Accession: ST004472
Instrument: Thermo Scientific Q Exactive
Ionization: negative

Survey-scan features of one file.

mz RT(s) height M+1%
151.040 172 2.1e5 -
83.025 172 1.5e5 -
462.260 172 1.2e5 -
490.263 172 6.3e5 33
389.052 172 3.4e5 35
100.004 172 2.7e5 -
448.174 172 1.9e5 -
503.338 172 1.2e5 -
461.249 173 5.8e5 50
255.009 173 4.8e5 -
462.231 173 4.6e5 34
464.247 173 3.9e5 34
142.917 173 2.3e5 -
461.220 173 1.9e5 -
417.054 173 1.3e5 -
281.139 173 1.2e5 -
270.617 173 4.6e5 -
140.919 173 2.3e5 -
923.503 173 1.7e5 43
447.205 173 1.6e5 -
333.207 173 1.4e5 -
454.051 173 1.3e5 -
462.196 173 1.1e5 -
313.238 173 3.2e5 27
513.921 173 2.5e5 -
159.064 173 2.5e5 -
704.295 173 1.7e5 45
467.155 174 8.3e5 -
513.914 174 3.8e5 -
166.040 174 3.6e5 -
140.035 174 1.1e5 -
514.659 174 4.1e5 31
149.009 174 3.6e5 -
574.268 174 3.0e5 35
513.904 174 2.9e5 37
405.285 174 2.2e5 22
226.060 174 2.0e5 -
185.118 174 1.9e5 -
681.376 174 1.6e5 -
90.019 174 1.4e5 -
466.263 174 1.3e5 -
317.175 174 1.3e5 -
462.254 174 1.2e5 -
408.964 174 1.1e5 -
211.097 174 1.6e5 -
325.166 174 1.1e5 -
127.076 174 1.1e5 -
271.119 174 1.6e5 -
271.625 175 4.6e5 31
171.102 175 4.5e5 -
491.358 175 4.3e5 29
209.045 175 2.9e5 -
287.150 175 1.3e5 -
241.039 175 3.6e5 -
260.104 175 3.6e5 -
371.243 175 1.6e5 -
215.092 175 1.0e5 -
479.373 176 4.0e5 28
434.200 176 1.4e5 -
206.082 176 2.8e5 -
478.188 176 1.1e5 -
467.337 177 1.2e5 -
436.216 177 2.8e5 26
461.181 177 1.4e5 -
365.015 177 1.3e5 -
438.231 177 3.5e5 23
441.279 177 1.3e5 -
414.232 177 1.1e5 36
345.164 177 1.1e5 -
412.216 178 6.9e5 24
135.894 178 2.5e5 -
166.062 178 1.9e5 -
389.045 178 1.1e5 -
136.891 178 6.1e5 -
408.184 178 5.3e5 25
400.180 178 2.0e5 -
449.173 178 1.1e5 -
504.242 178 2.4e5 29
194.057 179 2.0e5 -
439.283 179 3.4e5 -
353.013 179 3.3e5 -
249.027 179 2.8e5 -
228.044 179 1.3e5 -
277.015 179 1.1e5 -
309.101 179 1.0e5 -
299.026 179 4.3e5 -
101.060 179 3.5e5 -
384.185 180 2.7e5 -
160.043 180 2.5e5 -
200.050 180 1.7e5 -
454.226 180 1.4e5 -
355.010 180 1.4e5 -
451.213 180 2.6e5 32
354.134 180 1.6e5 -
401.230 180 1.4e5 -
185.081 180 1.2e5 -
303.137 180 1.2e5 -
480.242 180 1.2e5 -
278.153 180 1.2e5 -
530.279 180 7.2e5 -
620.335 180 6.3e5 -
285.207 180 5.6e5 20
331.142 180 5.3e5 36
427.169 180 5.0e5 26
540.330 180 2.6e5 39
343.212 180 2.3e5 -
485.091 180 1.9e5 -
342.134 180 1.7e5 -
511.703 180 1.7e5 71
99.045 180 1.6e5 -
243.160 180 1.5e5 -
325.202 180 1.2e5 -
383.207 180 1.2e5 -
503.258 180 1.1e5 -
229.144 180 1.1e5 -
496.267 181 2.7e5 -
596.291 181 2.7e5 -
367.213 181 2.6e5 -
605.364 181 2.5e5 -
527.297 181 2.0e5 -
245.093 181 1.9e5 -
751.432 181 1.7e5 -
695.370 181 1.7e5 -
399.679 181 1.6e5 -
501.664 181 1.6e5 -
157.087 181 1.5e5 -
537.664 181 1.5e5 -
525.215 181 1.5e5 -
499.267 181 1.4e5 -
301.165 181 1.4e5 -
481.235 181 1.4e5 -
353.233 181 1.3e5 -
482.258 181 1.2e5 -
601.871 181 1.2e5 -
610.268 181 1.2e5 -
458.348 181 1.1e5 -
422.162 181 7.9e5 33
478.294 181 6.5e5 -
524.298 181 6.4e5 -
462.285 181 5.2e5 -
257.175 181 4.3e5 -
545.271 181 3.2e5 -
426.196 181 2.7e5 -
317.161 181 2.1e5 -
305.160 181 1.8e5 -
231.123 181 1.8e5 -
723.401 181 1.7e5 43
231.077 181 1.5e5 -
606.378 181 1.4e5 -
681.355 181 1.4e5 -
572.292 181 1.4e5 -
285.126 181 1.4e5 -
271.191 181 1.3e5 -
553.929 181 1.2e5 -
617.273 181 1.1e5 -
436.245 181 1.1e5 -
245.139 181 1.1e5 -
546.314 181 1.1e5 -
361.181 181 1.1e5 -
295.155 181 1.1e5 -
504.309 181 3.2e5 29
241.073 181 2.9e5 -
178.051 181 2.8e5 -
440.162 181 2.1e5 -
588.330 181 1.9e5 -
406.423 181 1.9e5 -
524.657 181 1.9e5 53
636.332 181 1.6e5 -
369.228 181 1.6e5 -
275.045 181 1.2e5 -
243.123 181 1.1e5 -
576.330 181 1.0e5 -
595.288 182 7.4e5 -
643.288 182 7.0e5 38
526.293 182 6.8e5 -
568.361 182 4.8e5 31
597.304 182 3.0e5 31
87.045 182 2.6e5 -
901.497 182 2.6e5 48
525.664 182 2.5e5 66
663.290 182 2.4e5 35
608.300 182 2.4e5 -
474.147 182 2.2e5 -
146.028 182 1.7e5 -
299.186 182 1.7e5 -
508.248 182 1.5e5 -
570.340 182 1.3e5 -
273.170 182 1.2e5 -
385.223 182 1.2e5 -
610.316 182 1.2e5 -
680.413 182 1.2e5 -
514.669 182 1.2e5 -
652.382 182 1.2e5 -
925.497 182 1.1e5 -
434.162 182 1.1e5 -
553.924 182 1.1e5 -
464.301 182 8.8e5 34
159.056 182 8.7e5 -
661.275 182 8.6e5 32
581.365 182 8.4e5 -
528.308 182 7.3e5 33
571.288 182 4.4e5 -
498.263 182 4.2e5 -
544.316 182 3.6e5 34
584.355 182 3.6e5 34
508.340 182 3.4e5 33
634.316 182 3.3e5 39
645.304 182 3.1e5 34
433.235 182 2.9e5 -
552.330 182 2.7e5 -
409.235 182 2.6e5 -
405.904 182 2.4e5 -
621.339 182 2.4e5 -
428.210 182 2.3e5 -
454.111 182 2.2e5 -
315.181 182 2.1e5 -
85.029 182 2.1e5 -
525.302 182 2.1e5 -
479.297 182 2.1e5 -
949.493 182 1.9e5 67
628.325 182 1.8e5 -
528.285 182 1.8e5 -
697.355 182 1.7e5 -
489.237 182 1.6e5 -
559.318 182 1.6e5 -
468.217 182 1.6e5 -
560.277 182 1.4e5 -
933.532 182 1.4e5 -
581.321 182 1.4e5 -
279.160 182 1.3e5 -
929.529 182 1.2e5 -
241.030 182 1.2e5 -
313.165 182 1.2e5 -
329.197 182 1.2e5 -
562.336 182 1.1e5 -
529.908 182 1.1e5 -
488.091 182 1.1e5 -
171.056 182 1.1e5 -
172.098 182 6.8e5 -
457.235 182 2.7e5 -
606.284 182 1.9e5 37
618.341 182 1.6e5 -
463.289 182 1.5e5 -
522.252 182 1.5e5 -
190.050 182 1.5e5 -
552.308 182 1.4e5 -
419.667 182 1.4e5 -
435.251 182 1.3e5 -
190.054 182 1.1e5 -
158.082 183 1.7e5 -
594.340 183 1.0e5 -
561.333 183 6.4e5 -
204.066 183 4.8e5 -
576.286 183 2.7e5 -
582.308 183 2.7e5 -
224.165 183 1.5e5 -
506.324 183 1.3e5 -
179.038 183 6.7e5 -
96.969 183 5.4e5 -
75.008 183 5.2e5 -
175.001 183 1.8e5 -
108.996 183 1.3e5 -
166.018 184 1.3e5 -
86.024 184 1.2e5 -
173.004 184 3.7e5 -
161.009 184 1.2e5 -
99.008 184 2.2e5 -
98.967 184 2.1e5 -
294.032 184 2.0e5 -
147.066 185 4.2e5 -
307.112 185 2.5e5 -
398.104 185 1.5e5 -
338.012 185 1.3e5 -
258.055 185 5.2e5 9
261.054 185 2.1e5 -
303.146 185 1.7e5 -
216.981 185 3.9e5 -
405.911 185 1.9e5 -
406.433 185 1.8e5 -
309.043 185 1.1e5 -
345.087 186 2.3e5 -
515.101 186 4.9e5 -
73.029 187 7.2e5 -
518.101 187 2.6e5 -
160.842 187 7.8e5 -
162.839 187 7.1e5 -
197.808 187 7.1e5 -
195.810 187 5.1e5 -
199.805 187 3.0e5 -
164.836 187 1.9e5 -
260.104 188 1.2e5 -
250.981 189 2.8e5 -
179.034 189 1.2e5 -
252.978 190 1.2e5 -
220.971 190 1.1e5 -
210.931 190 1.9e5 -
405.904 190 1.7e5 25
208.934 192 4.8e5 -
405.904 194 1.5e5 28
303.979 194 1.2e5 -
301.982 196 1.4e5 -
405.911 198 2.4e5 28
99.008 198 2.1e5 -
531.123 198 1.8e5 27
452.277 198 1.3e5 -
131.035 198 1.1e5 -
849.317 198 1.8e5 -
444.139 198 1.8e5 36
103.040 199 2.6e5 -
478.120 199 1.4e5 -
406.427 199 3.1e5 27
164.836 199 1.9e5 -
260.044 199 1.7e5 -
106.041 199 1.5e5 -
100.004 199 3.2e5 -
443.146 199 1.3e5 -
98.024 200 3.8e5 -
533.119 200 1.6e5 29
850.320 200 1.2e5 65
160.842 200 7.6e5 -
162.839 200 7.4e5 -
95.025 200 6.9e5 -
405.900 200 3.1e5 26
255.822 200 1.3e5 -
257.819 200 1.2e5 -
309.043 200 1.2e5 -
134.047 200 7.3e5 -
442.143 200 5.1e5 -
273.066 200 1.8e5 -
180.077 200 1.7e5 -
272.034 200 1.2e5 -
130.087 201 2.7e5 -
378.131 201 2.8e5 -
116.972 201 1.9e5 -
256.039 202 1.7e5 -
366.161 202 2.8e5 28
96.922 202 2.2e5 -
406.435 202 1.9e5 -
130.957 202 1.1e5 -
112.985 202 1.1e5 -
116.071 202 1.3e5 -
341.032 202 1.1e5 -
305.056 203 1.9e5 -
108.902 203 1.1e5 -
105.989 204 1.0e5 -
276.977 205 2.2e5 -
405.907 205 2.2e5 -
156.990 206 1.3e5 -
405.911 208 1.6e5 -
330.918 209 1.5e5 27
406.422 210 1.7e5 26
128.999 213 1.4e5 -
218.103 213 2.7e5 10
406.435 213 1.3e5 26
406.426 214 1.5e5 -
406.429 222 1.2e5 -
179.038 225 3.4e5 -
179.038 229 3.1e5 -
280.115 230 1.1e5 -
279.614 233 3.2e5 -
130.066 238 1.2e5 -
159.064 239 5.4e5 -
248.080 241 2.5e5 -
83.025 243 2.2e5 -
244.137 243 1.8e5 -
242.122 243 2.1e5 17
329.152 245 3.3e5 20
116.004 245 2.5e5 -
135.045 245 2.5e5 -
236.105 246 1.1e5 -
172.040 249 2.1e5 -
223.996 251 2.5e5 7
118.001 251 1.6e5 -
189.004 251 5.6e5 -
117.019 251 4.7e5 -
161.009 251 2.7e5 -
190.014 251 1.6e5 -
158.126 252 1.3e5 -
177.040 253 1.7e5 -
106.041 253 1.2e5 -
422.162 254 4.1e5 26
250.993 254 1.4e5 -
143.107 254 7.7e5 -
202.090 255 5.5e5 -
486.123 255 5.3e5 26
179.035 255 2.5e5 -
507.271 256 2.4e5 29
171.004 256 1.2e5 -
195.976 257 7.7e5 -
265.074 257 4.1e5 9
129.092 257 3.1e5 -
267.090 257 2.7e5 -
148.040 257 2.3e5 -
222.010 257 1.3e5 -
169.007 257 1.2e5 -
140.976 257 7.4e5 -
197.973 257 3.8e5 -
224.007 257 1.6e5 -
248.979 257 1.5e5 -
125.946 257 1.2e5 -
